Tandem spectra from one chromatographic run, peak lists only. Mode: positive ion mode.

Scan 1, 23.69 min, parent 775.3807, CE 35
<pre>
[758.3983, 124];
[757.4559, 71];
[562.4554, 74];
[561.4261, 89];
[560.3923, 593];
[559.3179, 1000];
[542.2181, 520];
[541.2598, 667];
[524.3049, 126];
[523.2520, 87]
</pre>

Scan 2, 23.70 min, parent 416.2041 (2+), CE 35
<pre>
[632.3140, 1000];
[585.4241, 858];
[545.1855, 427];
[504.4672, 209];
[408.3910, 138];
[407.6122, 602];
[398.7646, 171];
[247.1075, 264];
[200.0520, 230];
[183.1376, 155]
</pre>

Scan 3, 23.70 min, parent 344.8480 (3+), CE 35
<pre>
[529.3087, 255];
[504.3681, 341];
[391.2774, 1000];
[339.0128, 608];
[333.0378, 386];
[321.6841, 330];
[312.7170, 349];
[298.8053, 334];
[265.1595, 265];
[252.7657, 223]
</pre>

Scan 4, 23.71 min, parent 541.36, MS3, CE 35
<pre>
[523.3430, 1000];
[513.4235, 337];
[506.2748, 62];
[505.2209, 116];
[496.2902, 50];
[495.4629, 66];
[470.2127, 75];
[452.0983, 82];
[428.1234, 54];
[274.3267, 55]
</pre>

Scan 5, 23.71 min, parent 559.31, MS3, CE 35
<pre>
[541.3444, 1000];
[531.3053, 66];
[523.3801, 77];
[514.4121, 23];
[497.2872, 16];
[470.6224, 15];
[469.9232, 17];
[458.3989, 19];
[446.1429, 30];
[430.4019, 14]
</pre>

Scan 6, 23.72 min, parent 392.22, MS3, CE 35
<pre>
[383.2315, 1000];
[374.2862, 209];
[372.6135, 14];
[360.2797, 36];
[318.7450, 32];
[309.9000, 76];
[304.6743, 16];
[277.1914, 21];
[147.9841, 94];
[137.9933, 23]
</pre>

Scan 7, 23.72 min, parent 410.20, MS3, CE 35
<pre>
[401.2419, 241];
[392.9460, 115];
[392.2920, 1000];
[383.2235, 200];
[377.3209, 454];
[374.3781, 64];
[338.3273, 47];
[259.1398, 68];
[148.0416, 124];
[129.9889, 40]
</pre>

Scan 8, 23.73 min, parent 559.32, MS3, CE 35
<pre>
[541.4525, 1000];
[531.0732, 60];
[524.1850, 19];
[523.1442, 103];
[515.2570, 69];
[506.1208, 62];
[497.1478, 28];
[375.3157, 23];
[345.2439, 117];
[231.1503, 53]
</pre>

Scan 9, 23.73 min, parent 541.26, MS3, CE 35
<pre>
[523.3185, 1000];
[513.3738, 260];
[505.1738, 220];
[497.2320, 95];
[411.7597, 38];
[383.0113, 104];
[357.3563, 39];
[345.2592, 69];
[308.1400, 41];
[274.4510, 30]
</pre>

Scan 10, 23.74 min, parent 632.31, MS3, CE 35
<pre>
[615.3641, 861];
[614.3628, 1000];
[579.3165, 36];
[452.4849, 28];
[386.2595, 489];
[376.1795, 47];
[369.2271, 45];
[368.2635, 96];
[240.1613, 52];
[239.2132, 32]
</pre>

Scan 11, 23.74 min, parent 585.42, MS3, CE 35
<pre>
[568.3278, 71];
[567.3810, 1000];
[551.5051, 54];
[550.5425, 26];
[532.4584, 22];
[439.1154, 24];
[378.4986, 24];
[368.2365, 86];
[328.1199, 66];
[276.2815, 27]
</pre>

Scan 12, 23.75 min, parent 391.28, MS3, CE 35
<pre>
[374.1668, 195];
[363.2752, 93];
[357.3982, 81];
[356.1450, 274];
[297.2633, 125];
[287.2568, 85];
[262.2679, 1000];
[245.2368, 79];
[244.2320, 833];
[227.1815, 896]
</pre>

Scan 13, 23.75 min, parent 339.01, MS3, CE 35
<pre>
[332.9808, 386];
[327.5298, 396];
[315.2300, 95];
[312.7203, 371];
[303.7181, 185];
[298.8176, 1000];
[296.3444, 161];
[289.7103, 425];
[198.1575, 96];
[152.5767, 155]
</pre>

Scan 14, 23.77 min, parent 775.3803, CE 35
<pre>
[757.2195, 112];
[739.2713, 30];
[561.2573, 144];
[559.3450, 1000];
[541.3485, 964];
[531.3499, 68];
[523.3389, 191];
[513.2100, 53];
[490.3670, 77];
[428.3598, 23]
</pre>

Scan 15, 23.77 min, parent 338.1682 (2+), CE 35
<pre>
[528.3665, 1000];
[399.3649, 65];
[329.1928, 193];
[320.1732, 52];
[286.2951, 13];
[277.1085, 15];
[264.6425, 10];
[259.0819, 16];
[148.0208, 154];
[129.9525, 21]
</pre>

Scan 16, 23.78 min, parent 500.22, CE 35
<pre>
[491.1671, 43];
[482.2017, 189];
[473.3728, 24];
[410.2070, 364];
[401.2635, 53];
[392.9525, 19];
[392.2444, 1000];
[383.3231, 57];
[377.2434, 311];
[289.2123, 25]
</pre>

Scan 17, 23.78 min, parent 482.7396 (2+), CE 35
<pre>
[833.6010, 132];
[832.4894, 397];
[801.4609, 90];
[704.5165, 308];
[474.9759, 232];
[474.2607, 661];
[417.0255, 228];
[402.7007, 102];
[401.9293, 355];
[401.2801, 1000]
</pre>

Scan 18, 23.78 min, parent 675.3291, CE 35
<pre>
[659.4586, 88];
[658.4640, 1000];
[657.6345, 215];
[546.4132, 395];
[529.3799, 165];
[528.4243, 570];
[511.4025, 195];
[500.3723, 70];
[399.2758, 92];
[241.2717, 63]
</pre>

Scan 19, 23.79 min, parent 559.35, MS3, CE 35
<pre>
[541.2921, 1000];
[531.3519, 54];
[523.3483, 173];
[514.4182, 16];
[488.1797, 15];
[470.1803, 24];
[446.4146, 16];
[428.4773, 14];
[409.9769, 15];
[145.1238, 12]
</pre>

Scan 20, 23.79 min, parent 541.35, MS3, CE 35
<pre>
[523.3154, 1000];
[513.3979, 352];
[506.4532, 90];
[505.3074, 138];
[496.3870, 132];
[495.6363, 68];
[470.2805, 62];
[412.3414, 109];
[394.4708, 57];
[345.1993, 98]
</pre>

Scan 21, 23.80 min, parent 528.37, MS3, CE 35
<pre>
[511.4406, 259];
[510.3203, 35];
[500.4811, 471];
[399.3478, 1000];
[382.3502, 111];
[381.3325, 117];
[371.2993, 428];
[354.1577, 36];
[286.2090, 217];
[241.3320, 36]
</pre>

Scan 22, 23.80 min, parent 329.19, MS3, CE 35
<pre>
[320.1500, 1000];
[315.2509, 64];
[311.2262, 43];
[306.0797, 45];
[297.2331, 31];
[286.2119, 149];
[259.1010, 166];
[242.6988, 40];
[241.1594, 123];
[130.1067, 43]
</pre>

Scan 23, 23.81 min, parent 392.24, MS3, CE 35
<pre>
[383.3057, 1000];
[374.4209, 284];
[368.9870, 26];
[318.7493, 66];
[309.6671, 98];
[295.7813, 70];
[277.0959, 45];
[265.5381, 51];
[175.4592, 38];
[148.0115, 121]
</pre>

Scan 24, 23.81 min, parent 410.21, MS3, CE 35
<pre>
[401.1654, 181];
[394.2636, 49];
[392.2862, 1000];
[383.2789, 171];
[377.1167, 252];
[371.3054, 25];
[338.2100, 68];
[277.4125, 20];
[259.0095, 54];
[148.0770, 50]
</pre>

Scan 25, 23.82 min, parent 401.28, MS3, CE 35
<pre>
[393.4120, 329];
[392.7544, 1000];
[383.7965, 353];
[375.2077, 112];
[370.8989, 121];
[335.8065, 267];
[326.5237, 203];
[321.2035, 104];
[313.0985, 248];
[199.1790, 173]
</pre>

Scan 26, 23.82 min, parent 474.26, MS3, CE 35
<pre>
[465.4686, 1000];
[460.3482, 790];
[456.9259, 148];
[451.6923, 499];
[434.9530, 130];
[408.5800, 257];
[402.0357, 202];
[394.3193, 224];
[392.9306, 219];
[331.6282, 125]
</pre>

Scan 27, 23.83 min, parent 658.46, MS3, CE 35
<pre>
[640.3885, 206];
[612.2943, 42];
[530.5373, 30];
[529.2993, 515];
[512.0059, 45];
[511.3011, 1000];
[483.3253, 130];
[382.3333, 162];
[269.1536, 285];
[241.2012, 193]
</pre>

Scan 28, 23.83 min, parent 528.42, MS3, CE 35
<pre>
[511.4837, 211];
[500.4079, 382];
[400.1928, 85];
[399.3002, 1000];
[382.3403, 122];
[381.4850, 282];
[371.3577, 607];
[286.2234, 172];
[269.2899, 117];
[241.2131, 108]
</pre>

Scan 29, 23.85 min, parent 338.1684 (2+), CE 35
<pre>
[528.3770, 1000];
[399.3541, 94];
[329.1695, 208];
[320.1508, 34];
[277.2237, 30];
[264.5820, 11];
[259.2098, 17];
[147.9917, 141];
[129.9619, 19]
</pre>

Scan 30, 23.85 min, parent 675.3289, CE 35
<pre>
[658.4424, 1000];
[657.5061, 206];
[546.4557, 362];
[529.3385, 130];
[528.3712, 576];
[511.4483, 152];
[500.3435, 74];
[399.3212, 77];
[286.1637, 45];
[269.0910, 66]
</pre>

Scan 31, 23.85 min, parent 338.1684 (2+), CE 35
<pre>
[529.4575, 324];
[528.3688, 1000];
[400.3294, 25];
[399.3259, 78];
[329.3631, 235];
[320.3333, 71];
[277.1659, 27];
[259.1436, 17];
[147.9426, 205];
[129.9895, 30]
</pre>

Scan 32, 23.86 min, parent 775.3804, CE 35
<pre>
[757.4909, 71];
[739.3784, 33];
[561.3383, 135];
[559.2766, 1000];
[541.3993, 907];
[531.4132, 84];
[523.2294, 182];
[513.3206, 38];
[490.2375, 45];
[470.2035, 40]
</pre>

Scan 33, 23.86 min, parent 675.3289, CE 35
<pre>
[659.4778, 657];
[658.4577, 1000];
[657.6381, 204];
[547.4396, 219];
[546.4442, 326];
[529.3859, 390];
[528.3649, 684];
[512.3925, 81];
[511.3752, 148];
[399.3397, 98]
</pre>

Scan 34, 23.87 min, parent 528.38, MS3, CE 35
<pre>
[511.4325, 237];
[510.5429, 72];
[500.4312, 506];
[399.3621, 1000];
[382.2469, 120];
[381.3283, 111];
[371.3123, 516];
[286.1585, 201];
[269.1813, 67];
[241.3114, 39]
</pre>

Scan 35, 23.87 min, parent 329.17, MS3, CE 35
<pre>
[322.5547, 33];
[321.4692, 54];
[320.1678, 1000];
[311.3367, 34];
[306.1641, 121];
[286.1057, 71];
[264.5817, 158];
[259.1432, 397];
[241.0571, 141];
[130.0393, 33]
</pre>

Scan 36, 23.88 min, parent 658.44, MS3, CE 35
<pre>
[640.4329, 216];
[529.3940, 380];
[512.3425, 32];
[511.3513, 1000];
[494.2313, 41];
[483.3745, 112];
[400.2789, 48];
[382.3813, 154];
[269.2295, 225];
[241.1222, 131]
</pre>

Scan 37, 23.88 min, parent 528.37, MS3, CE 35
<pre>
[511.2680, 399];
[500.4080, 194];
[492.3819, 48];
[399.3773, 1000];
[382.3889, 169];
[381.3618, 192];
[371.3173, 439];
[286.1879, 239];
[269.1211, 86];
[241.1766, 73]
</pre>

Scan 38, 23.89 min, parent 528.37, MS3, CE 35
<pre>
[511.4677, 203];
[510.5794, 68];
[500.4191, 482];
[400.4064, 69];
[399.2928, 1000];
[382.3369, 82];
[381.2469, 157];
[371.3422, 426];
[286.2514, 226];
[269.1460, 57]
</pre>

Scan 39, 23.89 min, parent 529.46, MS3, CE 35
<pre>
[512.4100, 200];
[511.7170, 87];
[501.3406, 615];
[400.3647, 1000];
[399.4169, 285];
[383.4838, 220];
[372.3116, 355];
[371.2681, 117];
[287.1479, 124];
[286.3047, 63]
</pre>

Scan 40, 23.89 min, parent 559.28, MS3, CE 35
<pre>
[541.3265, 1000];
[531.3608, 136];
[523.2807, 126];
[513.4959, 47];
[483.8028, 22];
[452.0873, 24];
[430.3187, 20];
[428.4000, 29];
[422.2327, 34];
[345.3141, 28]
</pre>

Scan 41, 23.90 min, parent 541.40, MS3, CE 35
<pre>
[523.9941, 139];
[523.2835, 1000];
[513.3884, 222];
[505.3724, 63];
[495.3732, 125];
[470.1333, 225];
[410.4029, 71];
[394.3095, 71];
[345.3220, 96];
[337.1651, 62]
</pre>

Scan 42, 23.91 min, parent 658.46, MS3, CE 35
<pre>
[641.4658, 78];
[640.4717, 215];
[530.5069, 135];
[529.3392, 530];
[512.3731, 250];
[511.3375, 1000];
[383.3787, 68];
[382.3860, 272];
[269.1658, 269];
[241.1837, 175]
</pre>

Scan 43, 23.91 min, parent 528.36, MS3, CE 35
<pre>
[512.4217, 65];
[511.3954, 166];
[500.4821, 147];
[399.3303, 1000];
[382.3544, 236];
[381.2448, 149];
[371.3316, 384];
[286.1667, 220];
[269.0579, 97];
[241.1176, 77]
</pre>

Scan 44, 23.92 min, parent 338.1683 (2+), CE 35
<pre>
[528.3429, 1000];
[399.3226, 95];
[390.2716, 14];
[329.1353, 220];
[320.1703, 57];
[277.1647, 26];
[264.6295, 13];
[259.1183, 18];
[147.9453, 171];
[129.9944, 23]
</pre>

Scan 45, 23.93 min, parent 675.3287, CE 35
<pre>
[658.4430, 1000];
[657.6241, 229];
[546.3986, 327];
[529.3099, 77];
[528.3622, 497];
[511.3932, 148];
[500.4074, 73];
[399.2761, 69];
[382.3824, 39];
[269.2344, 53]
</pre>

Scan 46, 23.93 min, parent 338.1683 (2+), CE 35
<pre>
[529.4476, 315];
[528.3524, 1000];
[400.4846, 17];
[399.3809, 64];
[329.2965, 251];
[320.3493, 60];
[277.1903, 33];
[259.1640, 18];
[147.9311, 185];
[129.9120, 31]
</pre>

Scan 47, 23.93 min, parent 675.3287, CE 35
<pre>
[659.4243, 542];
[658.4465, 1000];
[657.5811, 337];
[547.4785, 186];
[546.3898, 394];
[529.4393, 349];
[528.3511, 556];
[511.3973, 158];
[500.3372, 80];
[399.4333, 74]
</pre>

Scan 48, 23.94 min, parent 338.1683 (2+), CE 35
<pre>
[530.3497, 118];
[529.3983, 1000];
[528.4858, 292];
[400.3905, 62];
[399.2809, 43];
[329.7376, 303];
[320.7361, 65];
[149.0517, 35];
[147.9589, 156];
[129.9568, 29]
</pre>

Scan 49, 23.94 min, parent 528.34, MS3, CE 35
<pre>
[511.3328, 280];
[510.4683, 36];
[500.4731, 504];
[399.3872, 1000];
[398.7748, 82];
[382.2935, 122];
[381.3345, 100];
[371.3779, 433];
[286.2160, 209];
[269.1969, 101]
</pre>

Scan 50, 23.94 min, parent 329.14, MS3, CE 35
<pre>
[322.9786, 47];
[321.0188, 50];
[320.1457, 1000];
[315.3049, 181];
[306.1426, 64];
[302.2720, 51];
[286.1335, 94];
[259.1870, 202];
[255.6717, 40];
[241.1471, 112]
</pre>

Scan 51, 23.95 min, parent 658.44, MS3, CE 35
<pre>
[640.4258, 135];
[529.3292, 409];
[512.3056, 24];
[511.3218, 1000];
[483.4465, 140];
[382.3441, 257];
[353.8033, 28];
[269.1499, 195];
[252.1168, 18];
[241.1152, 189]
</pre>

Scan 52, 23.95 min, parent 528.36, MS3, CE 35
<pre>
[511.3713, 242];
[500.4798, 227];
[399.3242, 1000];
[382.4009, 119];
[381.5305, 141];
[371.3240, 341];
[354.1441, 24];
[286.2787, 121];
[269.1538, 75];
[241.2055, 34]
</pre>

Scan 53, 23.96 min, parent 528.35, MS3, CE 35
<pre>
[511.3520, 218];
[510.4455, 38];
[500.4567, 524];
[400.3364, 29];
[399.2717, 1000];
[382.3165, 102];
[381.2787, 121];
[371.3671, 467];
[286.1411, 218];
[269.1913, 78]
</pre>

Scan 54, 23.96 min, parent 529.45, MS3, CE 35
<pre>
[512.1616, 371];
[501.4918, 625];
[400.3098, 1000];
[399.3544, 443];
[383.2355, 135];
[382.2996, 149];
[372.2750, 331];
[371.2933, 130];
[287.2101, 137];
[286.2745, 141]
</pre>

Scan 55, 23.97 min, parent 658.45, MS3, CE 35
<pre>
[641.5611, 77];
[640.4216, 287];
[530.5097, 201];
[529.3632, 519];
[512.3154, 292];
[511.3377, 1000];
[483.4501, 112];
[382.2726, 301];
[269.2485, 253];
[241.1297, 146]
</pre>

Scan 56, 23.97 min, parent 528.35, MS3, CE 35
<pre>
[511.3690, 358];
[500.5389, 217];
[484.3611, 40];
[400.3390, 86];
[399.2803, 1000];
[382.3035, 81];
[381.6082, 56];
[371.4717, 327];
[286.2641, 150];
[269.1553, 183]
</pre>

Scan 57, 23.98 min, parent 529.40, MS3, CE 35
<pre>
[512.4409, 292];
[501.4969, 497];
[400.3688, 1000];
[399.3298, 322];
[383.3813, 99];
[382.3303, 139];
[372.2920, 339];
[371.3271, 154];
[287.3217, 121];
[286.2466, 118]
</pre>

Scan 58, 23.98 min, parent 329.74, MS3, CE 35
<pre>
[321.5032, 132];
[320.6253, 1000];
[311.6722, 78];
[306.7011, 129];
[286.0373, 68];
[265.2069, 61];
[260.2386, 43];
[259.0354, 217];
[241.0374, 117];
[130.0909, 63]
</pre>

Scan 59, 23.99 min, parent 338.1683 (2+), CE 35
<pre>
[529.3787, 289];
[528.3932, 1000];
[400.3064, 18];
[399.3076, 93];
[329.3491, 274];
[320.3246, 56];
[277.0851, 32];
[259.1242, 25];
[147.9704, 189];
[130.0453, 27]
</pre>

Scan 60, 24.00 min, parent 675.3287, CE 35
<pre>
[659.5049, 427];
[658.4432, 1000];
[657.6706, 264];
[547.4743, 106];
[546.4321, 336];
[529.3994, 234];
[528.3818, 510];
[511.3288, 160];
[500.4553, 81];
[399.2147, 72]
</pre>

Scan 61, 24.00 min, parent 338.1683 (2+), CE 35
<pre>
[530.3846, 156];
[529.3970, 1000];
[528.4836, 306];
[400.3058, 66];
[399.2644, 45];
[330.3153, 49];
[329.6971, 283];
[320.7408, 61];
[149.0245, 43];
[148.0360, 187]
</pre>

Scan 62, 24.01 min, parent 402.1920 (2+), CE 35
<pre>
[656.4523, 179];
[569.3651, 72];
[560.3267, 54];
[559.4191, 145];
[504.3050, 147];
[472.3722, 479];
[393.2939, 1000];
[332.2018, 376];
[299.1962, 120];
[244.0532, 101]
</pre>

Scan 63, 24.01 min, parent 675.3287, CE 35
<pre>
[660.5370, 414];
[659.5552, 1000];
[658.6467, 262];
[548.3994, 214];
[547.4115, 239];
[546.4144, 101];
[530.4306, 208];
[529.3755, 541];
[528.4213, 126];
[512.5043, 116]
</pre>

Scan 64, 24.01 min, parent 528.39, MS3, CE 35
<pre>
[511.4161, 251];
[510.4959, 49];
[500.3871, 480];
[399.3057, 1000];
[382.2722, 118];
[381.2066, 81];
[371.2738, 464];
[286.2681, 311];
[269.1554, 77];
[241.0761, 51]
</pre>

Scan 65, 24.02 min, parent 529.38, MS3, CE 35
<pre>
[512.3057, 427];
[501.4030, 703];
[400.3151, 1000];
[399.3109, 243];
[383.3379, 100];
[382.3817, 104];
[372.2964, 334];
[371.5348, 258];
[287.3345, 153];
[286.1072, 123]
</pre>

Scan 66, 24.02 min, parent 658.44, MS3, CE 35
<pre>
[641.3947, 182];
[640.5579, 259];
[530.3327, 140];
[529.3568, 577];
[512.3335, 343];
[511.2733, 1000];
[483.5035, 222];
[382.2507, 322];
[269.2587, 346];
[241.1350, 245]
</pre>

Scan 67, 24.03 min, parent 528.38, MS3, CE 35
<pre>
[511.5630, 198];
[510.8426, 135];
[500.3806, 291];
[400.3404, 104];
[399.2987, 1000];
[382.3649, 123];
[381.3070, 119];
[371.4056, 363];
[286.1659, 202];
[269.0176, 81]
</pre>

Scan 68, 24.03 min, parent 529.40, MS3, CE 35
<pre>
[512.3730, 409];
[501.4464, 525];
[400.3127, 1000];
[399.3361, 329];
[383.3270, 165];
[382.3699, 117];
[372.2814, 398];
[371.3387, 175];
[287.3142, 223];
[286.2088, 142]
</pre>

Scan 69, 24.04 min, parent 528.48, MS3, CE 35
<pre>
[512.3625, 333];
[511.3222, 228];
[501.4665, 443];
[500.4206, 193];
[400.3743, 1000];
[399.2484, 622];
[382.2168, 191];
[372.3558, 382];
[371.3575, 274];
[286.1283, 287]
</pre>

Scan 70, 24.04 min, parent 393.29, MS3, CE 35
<pre>
[384.5839, 1000];
[373.3466, 302];
[370.3347, 59];
[356.3396, 43];
[314.1911, 566];
[285.1621, 44];
[258.4101, 84];
[245.1270, 45];
[217.1160, 176];
[199.2960, 96]
</pre>

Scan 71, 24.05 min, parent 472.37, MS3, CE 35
<pre>
[454.2503, 1000];
[436.5198, 215];
[426.3975, 76];
[357.3543, 224];
[355.2307, 214];
[344.3192, 116];
[327.2686, 72];
[258.1751, 837];
[241.3009, 131];
[240.3211, 134]
</pre>

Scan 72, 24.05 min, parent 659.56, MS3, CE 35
<pre>
[641.5367, 286];
[530.4790, 522];
[513.4775, 239];
[512.3323, 1000];
[511.3766, 213];
[484.3572, 174];
[383.3326, 173];
[382.3212, 200];
[270.1717, 168];
[241.1985, 282]
</pre>

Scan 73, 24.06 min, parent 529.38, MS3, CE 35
<pre>
[512.2275, 478];
[501.2913, 1000];
[400.4166, 309];
[399.3454, 373];
[383.3691, 509];
[382.4241, 255];
[381.4244, 536];
[372.2162, 344];
[287.2874, 302];
[241.3257, 284]
</pre>

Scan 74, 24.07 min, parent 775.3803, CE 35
<pre>
[757.8113, 113];
[562.4014, 152];
[561.3694, 76];
[560.2891, 733];
[559.3762, 1000];
[542.2508, 623];
[541.1804, 549];
[524.3383, 156];
[523.5251, 147];
[490.1616, 60]
</pre>

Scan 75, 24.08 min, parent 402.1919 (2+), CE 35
<pre>
[656.3702, 132];
[569.4269, 75];
[559.4515, 218];
[505.2736, 59];
[504.2504, 202];
[472.3257, 436];
[393.3174, 1000];
[332.2462, 371];
[299.3040, 176];
[244.2270, 98]
</pre>

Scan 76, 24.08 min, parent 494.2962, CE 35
<pre>
[476.3100, 1000];
[445.7575, 138];
[404.4399, 68];
[395.4100, 179];
[348.1250, 109];
[249.1897, 93];
[248.1036, 504];
[230.2925, 167];
[219.0871, 34];
[147.1359, 30]
</pre>

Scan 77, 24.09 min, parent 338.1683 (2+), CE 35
<pre>
[530.4868, 216];
[529.3929, 1000];
[528.4716, 316];
[400.3952, 58];
[399.4238, 37];
[329.8177, 281];
[320.9131, 59];
[277.1459, 20];
[149.0067, 33];
[147.9596, 187]
</pre>

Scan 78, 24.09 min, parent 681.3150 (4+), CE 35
<pre>
[1998.9978, 133];
[1997.4915, 215];
[1992.7611, 138];
[1988.5544, 105];
[1982.0431, 131];
[1965.9547, 177];
[841.8018, 1000];
[835.8055, 649];
[631.7103, 147];
[627.1325, 211]
</pre>

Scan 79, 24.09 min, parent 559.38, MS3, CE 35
<pre>
[541.4517, 1000];
[523.5031, 51];
[515.2160, 19];
[428.3452, 16];
[422.2920, 19];
[410.0687, 36];
[401.3162, 18];
[272.3256, 21];
[268.1503, 48];
[230.9371, 16]
</pre>

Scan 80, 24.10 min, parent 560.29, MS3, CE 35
<pre>
[542.3861, 1000];
[541.3864, 319];
[532.2053, 237];
[524.1999, 59];
[428.2518, 24];
[413.3514, 30];
[375.4540, 57];
[345.1631, 86];
[288.3205, 32];
[274.1630, 26]
</pre>

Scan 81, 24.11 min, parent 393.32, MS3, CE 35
<pre>
[384.5814, 1000];
[375.4339, 78];
[373.2213, 547];
[370.4037, 113];
[356.2982, 77];
[355.3457, 63];
[328.8883, 77];
[314.0959, 853];
[258.0813, 87];
[217.1132, 207]
</pre>

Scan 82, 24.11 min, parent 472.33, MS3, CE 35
<pre>
[454.7730, 182];
[454.1642, 903];
[435.9838, 195];
[426.2819, 85];
[357.1583, 52];
[356.2107, 54];
[355.2438, 189];
[297.5693, 55];
[258.2059, 1000];
[222.0943, 64]
</pre>

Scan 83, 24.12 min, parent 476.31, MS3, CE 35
<pre>
[458.3498, 1000];
[377.3162, 118];
[348.4177, 227];
[338.9691, 127];
[330.5042, 295];
[312.4013, 137];
[230.1447, 137];
[213.0954, 311];
[195.0845, 119];
[186.2454, 285]
</pre>

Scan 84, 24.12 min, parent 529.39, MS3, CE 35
<pre>
[512.2906, 550];
[501.4322, 579];
[400.2554, 1000];
[399.1814, 190];
[383.2951, 179];
[382.4293, 203];
[372.3206, 382];
[371.2888, 275];
[287.2198, 160];
[286.2621, 120]
</pre>

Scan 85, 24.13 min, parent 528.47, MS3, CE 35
<pre>
[512.3072, 613];
[511.2684, 183];
[501.4677, 511];
[500.3142, 342];
[400.3059, 847];
[399.3365, 1000];
[382.3032, 351];
[372.3747, 642];
[371.3118, 345];
[286.1505, 313]
</pre>

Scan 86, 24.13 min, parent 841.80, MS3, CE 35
<pre>
[830.1530, 357];
[829.5506, 466];
[820.1988, 597];
[792.8715, 320];
[786.7878, 1000];
[781.2891, 622];
[771.2465, 441];
[746.8893, 231];
[716.7362, 385];
[622.4724, 252]
</pre>

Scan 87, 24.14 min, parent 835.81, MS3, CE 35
<pre>
[823.9823, 171];
[814.6976, 1000];
[808.3892, 197];
[804.4750, 205];
[786.9019, 669];
[780.9679, 287];
[779.5588, 183];
[775.1905, 167];
[750.4618, 279];
[724.4521, 195]
</pre>

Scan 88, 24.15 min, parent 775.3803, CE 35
<pre>
[757.3973, 100];
[562.4575, 72];
[561.3529, 109];
[560.2580, 510];
[559.3012, 1000];
[542.3009, 443];
[541.3048, 820];
[531.2986, 72];
[523.2460, 140];
[514.3808, 90]
</pre>

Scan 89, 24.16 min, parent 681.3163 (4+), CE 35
<pre>
[1997.5824, 1000];
[1987.4904, 100];
[1971.9471, 141];
[1938.7958, 184];
[1901.4142, 81];
[1894.9631, 121];
[841.7935, 983];
[836.0034, 657];
[631.6296, 164];
[627.1688, 142]
</pre>

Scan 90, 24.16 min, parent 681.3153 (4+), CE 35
<pre>
[1998.8185, 137];
[1997.7042, 382];
[1983.4950, 94];
[1981.7401, 136];
[1978.2117, 126];
[1964.5726, 94];
[1880.8705, 224];
[841.9999, 1000];
[835.8442, 723];
[631.6691, 196]
</pre>

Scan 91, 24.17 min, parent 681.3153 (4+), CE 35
<pre>
[1963.8313, 223];
[1942.3990, 270];
[1931.0802, 98];
[1912.9955, 95];
[1905.8580, 150];
[1816.7501, 126];
[841.6530, 1000];
[835.6500, 684];
[631.5068, 229];
[627.1710, 153]
</pre>

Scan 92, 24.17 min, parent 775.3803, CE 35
<pre>
[759.5311, 211];
[562.3852, 365];
[561.3128, 838];
[560.3552, 1000];
[559.3691, 546];
[543.4330, 736];
[542.4423, 1000];
[541.4721, 492];
[524.2670, 260];
[470.2383, 139]
</pre>

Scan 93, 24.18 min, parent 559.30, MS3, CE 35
<pre>
[541.3747, 1000];
[531.4192, 37];
[523.3350, 91];
[513.0333, 31];
[470.3312, 16];
[452.1422, 28];
[440.3146, 44];
[410.1910, 20];
[375.2535, 15];
[345.0240, 18]
</pre>

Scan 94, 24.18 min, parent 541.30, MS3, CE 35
<pre>
[524.4092, 74];
[523.2112, 1000];
[513.3899, 328];
[511.2072, 110];
[495.4767, 170];
[470.0258, 99];
[412.3712, 137];
[410.4101, 92];
[351.4998, 91];
[327.1993, 113]
</pre>

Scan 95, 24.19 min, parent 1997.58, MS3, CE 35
<pre>
[1988.4739, 213];
[1981.6223, 185];
[1974.8533, 172];
[1968.0908, 480];
[1962.7773, 1000];
[1956.5393, 322];
[1929.6233, 443];
[1927.6267, 220];
[1907.8784, 272];
[1893.5393, 192]
</pre>

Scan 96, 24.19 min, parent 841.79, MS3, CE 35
<pre>
[830.1834, 559];
[817.5797, 175];
[814.7292, 1000];
[793.4938, 335];
[787.6739, 168];
[786.2834, 614];
[779.7673, 327];
[757.1142, 228];
[730.6347, 216];
[465.4397, 163]
</pre>

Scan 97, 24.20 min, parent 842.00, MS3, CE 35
<pre>
[830.4661, 319];
[829.7518, 904];
[824.0652, 346];
[820.9624, 217];
[820.1927, 458];
[814.5164, 335];
[808.9829, 214];
[793.4736, 346];
[786.6964, 1000];
[774.9530, 197]
</pre>

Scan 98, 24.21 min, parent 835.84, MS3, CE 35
<pre>
[824.0320, 542];
[815.6593, 368];
[814.7569, 1000];
[813.9344, 477];
[808.8224, 459];
[787.6761, 155];
[786.8015, 617];
[780.6494, 667];
[775.1204, 314];
[598.3316, 217]
</pre>

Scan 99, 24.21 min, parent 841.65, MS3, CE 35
<pre>
[829.9012, 525];
[798.8946, 799];
[792.6039, 765];
[778.3846, 1000];
[465.3055, 254]
</pre>

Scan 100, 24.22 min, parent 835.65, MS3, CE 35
<pre>
[814.4976, 1000];
[803.6770, 143];
[787.4913, 349];
[786.7745, 74];
[780.9453, 472];
[774.7759, 178];
[773.5823, 91];
[748.1927, 203];
[593.4444, 49];
[465.4000, 51]
</pre>

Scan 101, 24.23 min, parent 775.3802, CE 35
<pre>
[757.3383, 93];
[656.3441, 32];
[561.3608, 136];
[559.2713, 1000];
[541.3756, 874];
[531.2979, 84];
[523.3118, 148];
[513.3484, 47];
[490.2689, 32];
[345.0812, 38]
</pre>

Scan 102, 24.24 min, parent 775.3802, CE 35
<pre>
[758.4019, 76];
[757.3300, 76];
[561.3135, 131];
[560.2922, 486];
[559.2443, 1000];
[542.3882, 523];
[541.3145, 796];
[531.4006, 75];
[524.2924, 88];
[523.2834, 148]
</pre>

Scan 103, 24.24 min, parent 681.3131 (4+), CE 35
<pre>
[1996.6132, 197];
[1988.9026, 223];
[1987.4591, 178];
[1981.8666, 103];
[1979.7023, 312];
[1951.0109, 1000];
[1949.9838, 93];
[1946.6604, 532];
[841.8361, 278];
[835.8561, 184]
</pre>

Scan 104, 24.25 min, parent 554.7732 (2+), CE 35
<pre>
[943.2229, 128];
[905.3488, 173];
[887.5081, 1000];
[702.4261, 186];
[546.0114, 176];
[537.3098, 247];
[513.9807, 268];
[477.8920, 126];
[453.1616, 158];
[444.3310, 286]
</pre>

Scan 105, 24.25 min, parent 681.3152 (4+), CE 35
<pre>
[1999.1332, 950];
[1996.9807, 302];
[1959.6405, 275];
[1949.3373, 618];
[1829.0016, 261];
[842.1133, 1000];
[841.5064, 449];
[836.3238, 400];
[835.6539, 684];
[627.1434, 247]
</pre>

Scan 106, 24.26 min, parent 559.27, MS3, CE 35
<pre>
[541.2912, 1000];
[531.3372, 45];
[523.3388, 92];
[513.3900, 29];
[497.1362, 28];
[496.3874, 25];
[470.4946, 17];
[410.2769, 20];
[375.3895, 21];
[288.5563, 33]
</pre>

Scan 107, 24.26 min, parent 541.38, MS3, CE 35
<pre>
[524.2285, 69];
[523.4001, 1000];
[513.2831, 277];
[505.1896, 192];
[470.2703, 82];
[452.1532, 100];
[410.3337, 58];
[356.9203, 54];
[345.1636, 71];
[251.1830, 114]
</pre>

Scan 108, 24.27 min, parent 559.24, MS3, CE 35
<pre>
[541.2785, 1000];
[531.3268, 36];
[523.3333, 76];
[470.2294, 19];
[413.3728, 24];
[381.8613, 17];
[375.1357, 27];
[345.0132, 26];
[233.1836, 32];
[213.1247, 20]
</pre>

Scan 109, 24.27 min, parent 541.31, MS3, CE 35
<pre>
[524.4638, 80];
[523.3640, 1000];
[513.4033, 391];
[506.3768, 155];
[505.5238, 158];
[497.2993, 84];
[495.7181, 141];
[483.3633, 105];
[466.2402, 76];
[411.9478, 78]
</pre>

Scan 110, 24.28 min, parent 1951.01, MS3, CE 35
<pre>
[1948.0859, 534];
[1940.7290, 278];
[1935.7751, 132];
[1929.9734, 205];
[1922.3474, 775];
[1900.1814, 1000];
[1883.3354, 313];
[1870.4907, 733];
[1814.7390, 245];
[1803.2959, 342]
</pre>

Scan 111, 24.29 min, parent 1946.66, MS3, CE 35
<pre>
[1941.5005, 217];
[1935.4426, 1000];
[1931.9500, 114];
[1931.0015, 420];
[1917.7170, 783];
[1902.6838, 136];
[1893.8652, 113];
[1884.4678, 160];
[1875.8586, 717];
[1792.0093, 128]
</pre>

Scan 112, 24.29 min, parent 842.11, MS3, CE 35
<pre>
[830.8056, 502];
[830.2027, 695];
[820.6093, 472];
[780.8488, 1000];
[763.7339, 202];
[731.7719, 639]
</pre>

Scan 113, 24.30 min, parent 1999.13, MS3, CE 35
<pre>
[1997.2756, 1000];
[1994.5593, 122];
[1988.6648, 124];
[1983.7637, 141];
[1977.7566, 196];
[1972.3486, 148];
[1962.3689, 304];
[1954.1890, 864];
[1944.4373, 180];
[1857.3176, 171]
</pre>

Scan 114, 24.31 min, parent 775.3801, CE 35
<pre>
[757.3775, 111];
[561.3890, 137];
[559.3062, 994];
[541.2874, 1000];
[531.3743, 85];
[523.2661, 205];
[513.2258, 56];
[490.3389, 51];
[470.1306, 45];
[345.3499, 45]
</pre>

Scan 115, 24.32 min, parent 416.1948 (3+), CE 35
<pre>
[623.4284, 17];
[495.4900, 1000];
[450.1929, 134];
[446.9083, 24];
[422.1649, 24];
[404.6975, 89];
[390.3748, 609];
[330.7341, 160];
[303.7123, 17];
[240.1234, 128]
</pre>

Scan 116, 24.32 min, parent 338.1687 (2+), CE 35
<pre>
[528.3992, 1000];
[463.3078, 13];
[462.4650, 19];
[399.3530, 118];
[329.2265, 206];
[320.2187, 36];
[286.1753, 14];
[277.1354, 25];
[147.9503, 185];
[129.8822, 18]
</pre>

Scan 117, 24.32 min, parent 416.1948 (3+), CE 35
<pre>
[496.4713, 66];
[495.4924, 1000];
[451.0783, 29];
[450.1344, 140];
[422.1047, 30];
[404.7288, 106];
[390.8746, 176];
[390.2664, 529];
[330.7625, 128];
[240.1065, 186]
</pre>

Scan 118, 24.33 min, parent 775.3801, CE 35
<pre>
[758.4388, 151];
[561.2040, 564];
[560.2812, 1000];
[559.4518, 609];
[543.4142, 777];
[542.3750, 473];
[541.3319, 354];
[532.3118, 133];
[525.4065, 148];
[523.3195, 134]
</pre>

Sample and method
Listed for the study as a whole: food metagenome, blank sample
Mass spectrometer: LTQ-FT (Thermo Fisher Scientific)
This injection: food: Yogurt; organism: food metagenome
Title: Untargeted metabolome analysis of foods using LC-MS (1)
